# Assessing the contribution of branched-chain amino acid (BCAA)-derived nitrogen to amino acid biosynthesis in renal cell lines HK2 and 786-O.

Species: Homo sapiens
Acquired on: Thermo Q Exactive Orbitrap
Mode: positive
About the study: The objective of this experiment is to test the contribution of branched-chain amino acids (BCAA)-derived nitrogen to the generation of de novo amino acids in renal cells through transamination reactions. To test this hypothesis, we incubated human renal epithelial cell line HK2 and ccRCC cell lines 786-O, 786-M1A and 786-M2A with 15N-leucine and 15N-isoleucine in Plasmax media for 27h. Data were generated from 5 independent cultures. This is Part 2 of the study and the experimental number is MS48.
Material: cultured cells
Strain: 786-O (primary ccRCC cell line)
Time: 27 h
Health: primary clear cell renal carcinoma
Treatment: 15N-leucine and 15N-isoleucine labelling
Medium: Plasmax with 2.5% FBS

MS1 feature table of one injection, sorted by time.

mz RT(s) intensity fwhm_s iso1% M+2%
120.023 1240 1.5e5 108 - -
304.265 1240 1.2e5 265 - -
235.080 1241 4.2e5 109 - -
372.064 1241 2.8e5 127 - -
284.196 1241 2.2e5 139 - -
463.145 1241 1.2e5 156 - -
82.013 1241 9.4e4 172 - -
200.034 1241 7.7e4 66 - -
182.023 1243 7.4e5 203 - -
236.072 1243 2.7e5 148 - -
141.050 1243 2.7e5 176 - -
226.936 1245 7.8e4 22 - -
193.094 1247 1.8e5 61 - -
212.063 1247 9.8e4 48 - -
102.013 1247 7.8e4 40 - -
275.103 1248 1.2e5 93 - -
445.163 1248 1.0e5 48 - -
215.163 1249 1.9e5 207 - -
212.985 1249 1.1e5 111 - -
198.000 1249 9.2e4 21 - -
163.029 1249 8.5e4 33 - -
124.096 1250 8.4e4 63 - -
98.984 1252 8.7e5 10 - -
216.066 1252 8.2e5 140 - -
169.122 1252 7.9e4 189 - -
217.179 1253 8.3e4 100 - -
333.281 1253 7.7e4 101 - -
137.115 1254 9.3e4 39 - -
127.111 1256 1.4e5 188 - -
464.142 1256 7.8e4 52 - -
88.075 1258 9.2e5 21 5 -
462.145 1258 2.9e5 233 - -
212.105 1258 2.6e5 174 - -
141.090 1258 2.0e5 215 - -
212.062 1259 9.9e4 58 - -
166.974 1259 9.3e4 30 - -
215.093 1262 1.3e5 160 - -
236.896 1262 1.2e5 139 - -
212.080 1262 8.2e4 36 - -
196.080 1263 2.8e5 188 - -
213.093 1265 1.8e5 213 - -
129.102 1266 7.8e4 45 - -
212.084 1267 2.5e5 148 - -
152.128 1267 1.6e5 268 - -
126.052 1267 9.2e4 69 - -
272.184 1267 7.8e4 135 - -
254.173 1271 1.7e5 39 - -
260.184 1271 1.2e5 53 - -
406.221 1271 1.2e5 21 - -
614.481 1271 1.1e5 17 - -
570.455 1272 2.0e5 13 - -
343.294 1272 1.1e5 17 - -
556.439 1272 9.1e4 18 - -
198.148 1272 7.7e4 13 - -
232.190 1274 6.0e5 35 13 -
468.388 1274 2.1e5 17 - -
201.159 1274 1.1e5 49 - -
123.964 1274 8.5e4 85 - -
228.083 1274 7.7e4 60 - -
98.984 1275 1.0e6 26 - -
482.403 1275 4.1e5 14 27 -
294.205 1275 1.1e5 39 - -
271.200 1275 1.1e5 26 - -
145.097 1275 9.7e4 8 - -
584.471 1275 9.2e4 14 - -
273.156 1275 8.1e4 22 - -
154.058 1275 8.0e4 131 - -
364.962 1275 7.7e4 51 - -
318.262 1275 7.7e4 61 - -
424.361 1276 3.2e5 12 26 -
526.429 1276 2.9e5 17 32 -
496.419 1276 2.1e5 13 37 -
540.445 1276 1.6e5 14 - -
264.252 1276 1.1e5 39 - -
196.105 1276 8.3e4 29 - -
282.203 1278 2.1e5 20 - -
220.132 1278 1.9e5 25 - -
453.396 1278 8.7e4 10 - -
267.170 1278 8.4e4 23 - -
316.187 1279 9.4e5 21 21 -
260.221 1279 6.1e5 20 15 -
438.377 1279 4.5e5 16 28 -
332.161 1279 2.3e5 25 - -
348.027 1279 1.8e5 238 - -
261.159 1279 1.3e5 47 - -
234.184 1279 1.2e5 21 - -
251.174 1280 4.4e5 35 21 -
380.335 1280 3.2e5 13 23 -
293.221 1280 1.0e5 23 - -
212.164 1280 9.7e4 44 - -
394.351 1281 4.6e5 17 25 -
452.393 1281 3.0e5 10 - -
154.122 1281 1.5e5 43 - -
161.095 1281 1.5e5 25 - -
100.039 1281 1.3e5 203 - -
199.179 1281 1.1e5 115 - -
253.999 1281 8.6e4 35 - -
121.966 1283 1.8e5 93 - -
313.189 1283 1.7e5 21 - -
209.164 1283 1.6e5 25 - -
327.027 1283 1.1e5 101 - -
330.216 1283 9.5e4 30 - -
166.049 1283 7.7e4 160 - -
350.325 1284 3.3e5 16 24 -
408.367 1284 2.9e5 13 27 -
336.309 1284 2.7e5 16 - -
326.208 1284 2.6e5 16 - -
230.247 1284 1.9e5 10 - -
224.164 1284 1.2e5 21 - -
289.226 1284 1.1e5 220 - -
152.042 1284 8.3e4 29 - -
333.298 1284 8.2e4 11 - -
187.143 1284 7.7e4 101 - -
209.153 1284 7.7e4 95 - -
132.065 1284 7.6e4 161 - -
319.283 1285 9.3e4 16 - -
327.023 1285 8.6e4 96 - -
290.185 1287 3.6e5 21 - -
85.051 1287 1.6e5 95 - -
338.265 1288 7.5e5 13 20 -
244.226 1288 2.9e5 14 - -
364.341 1288 2.1e5 16 - -
205.085 1288 1.7e5 29 - -
180.101 1288 1.6e5 42 - -
247.226 1288 1.4e5 38 - -
306.245 1288 1.2e5 29 - -
196.169 1288 1.1e5 36 - -
258.278 1289 2.9e5 13 - -
238.179 1289 2.5e5 26 - -
208.169 1289 1.4e5 27 - -
306.299 1289 1.2e5 19 - -
278.210 1289 1.2e5 18 - -
248.175 1289 9.8e4 21 - -
228.195 1289 8.9e4 49 - -
150.127 1289 7.9e4 78 - -
301.140 1291 1.6e5 23 - -
130.966 1291 1.4e5 64 - -
292.283 1291 1.1e5 19 - -
366.296 1291 1.0e5 21 - -
354.239 1291 1.0e5 16 - -
289.272 1291 9.1e4 21 - -
136.061 1292 9.2e5 31 - -
132.076 1292 4.9e5 9 - -
202.179 1292 4.1e5 73 - -
137.070 1292 3.6e5 10 - -
116.070 1292 3.2e5 36 - -
137.058 1292 2.2e5 10 - -
344.314 1292 2.0e5 14 - -
212.125 1292 1.5e5 27 - -
118.086 1292 1.3e5 200 - -
184.072 1292 1.1e5 26 - -
150.026 1292 1.0e5 135 - -
132.101 1292 1.0e5 30 - -
189.123 1292 7.9e4 95 - -
170.153 1292 7.9e4 19 - -
272.257 1293 1.3e5 21 - -
235.180 1293 1.1e5 23 - -
250.118 1293 1.0e5 45 - -
315.252 1295 1.2e5 14 - -
221.153 1295 9.4e4 22 - -
200.200 1297 2.3e5 22 - -
222.184 1297 1.1e5 14 - -
139.122 1297 9.0e4 42 - -
144.976 1297 8.9e4 23 - -
254.247 1297 8.5e4 20 - -
220.169 1298 8.9e5 20 16 -
214.216 1298 9.4e4 14 - -
186.184 1298 9.3e4 26 - -
98.984 1300 8.8e5 8 - -
139.050 1300 1.3e5 54 - -
228.231 1300 1.3e5 21 - -
247.179 1300 9.6e4 20 - -
132.076 1304 3.8e5 5 - -
250.987 1304 1.8e5 43 - -
144.987 1304 8.8e4 21 - -
447.344 1308 8.7e4 31 - -
260.879 1308 8.3e4 25 - -
419.314 1309 1.6e5 30 - -
181.169 1310 1.2e5 21 - -
144.987 1310 9.3e4 38 - -
139.050 1313 1.4e5 108 - -
144.975 1314 9.0e4 9 - -
195.185 1314 8.1e4 20 - -
100.112 1316 1.0e6 255 - -
83.060 1316 8.9e5 44 - -
139.075 1316 7.7e4 14 - -
98.984 1318 8.3e5 20 - -
385.316 1320 7.9e4 84 - -
372.231 1327 3.4e5 25 33 -
98.984 1328 7.9e5 9 - -
462.359 1328 9.0e4 78 - -
212.127 1335 7.7e4 65 - -
98.984 1336 8.3e5 6 - -
98.984 1341 7.7e5 9 - -
144.976 1346 1.0e5 78 - -
199.179 1352 8.1e4 30 - -
98.984 1357 8.1e5 10 - -
98.984 1362 7.3e5 5 - -
98.984 1366 7.3e5 9 - -
144.987 1366 1.2e5 41 - -
358.215 1367 1.8e5 33 - -
315.299 1379 1.6e5 30 - -
98.984 1380 7.7e5 9 - -
329.278 1383 8.2e4 70 - -
98.984 1385 7.2e5 5 - -
144.987 1387 1.0e5 40 - -
84.044 1388 8.8e5 14 - -
144.976 1400 1.0e5 44 - -
144.987 1400 9.1e4 39 - -
84.044 1402 9.4e5 7 - -
84.044 1413 9.5e5 40 - -
98.984 1413 7.2e5 25 - -
212.085 1414 9.8e4 85 - -
304.298 1418 9.8e5 35 25 -
98.984 1431 6.5e5 10 - -
144.987 1432 1.0e5 18 - -
98.984 1436 7.1e5 7 - -
144.976 1437 9.3e4 19 - -
212.084 1437 9.0e4 87 - -
98.984 1446 6.7e5 12 - -
84.044 1449 9.3e5 10 - -
98.984 1454 6.8e5 22 - -
144.987 1465 8.8e4 47 - -
144.987 1472 8.8e4 22 - -
